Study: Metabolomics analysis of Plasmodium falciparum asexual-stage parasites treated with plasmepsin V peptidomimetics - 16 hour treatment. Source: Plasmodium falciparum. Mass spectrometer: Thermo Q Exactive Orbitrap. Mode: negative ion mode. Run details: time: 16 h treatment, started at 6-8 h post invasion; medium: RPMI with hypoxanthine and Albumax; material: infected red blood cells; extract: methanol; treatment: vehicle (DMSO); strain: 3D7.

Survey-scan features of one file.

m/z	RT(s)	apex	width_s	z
145.984	646	7.8e4	18	-
136.040	647	1.4e5	16	-
346.011	647	1.0e5	10	-
228.956	647	7.0e4	32	-
221.082	648	8.6e4	193	-
105.936	648	6.7e4	165	-
262.029	648	6.5e4	10	-
623.913	649	9.6e4	10	-
247.166	649	8.9e4	10	-
517.947	649	7.8e4	10	-
324.029	649	6.0e4	12	-
239.140	649	6.0e4	30	-
288.157	650	3.1e5	23	-
283.164	650	1.9e5	10	1
495.965	650	7.7e4	10	-
473.983	650	7.1e4	10	-
306.018	650	6.0e4	9	-
214.070	651	2.9e5	15	1
170.080	651	2.8e5	15	1
411.983	651	1.3e5	11	-
90.971	651	6.3e4	14	-
444.420	651	6.2e4	10	-
215.065	652	2.0e5	12	-
553.945	652	1.5e5	14	1
487.973	652	1.2e5	12	-
447.981	652	9.5e4	11	-
593.937	652	8.4e4	11	-
659.910	652	8.4e4	14	-
601.930	652	6.2e4	10	-
119.035	653	1.3e5	20	-
229.935	653	7.1e4	85	-
391.438	653	6.5e4	12	-
379.882	653	5.3e4	12	-
305.082	653	6.2e4	16	-
313.909	653	6.2e4	10	-
189.943	654	7.2e4	75	-
273.917	654	5.2e4	11	-
382.173	655	1.8e5	17	1
440.887	655	9.6e4	78	-
402.872	655	6.2e4	66	-
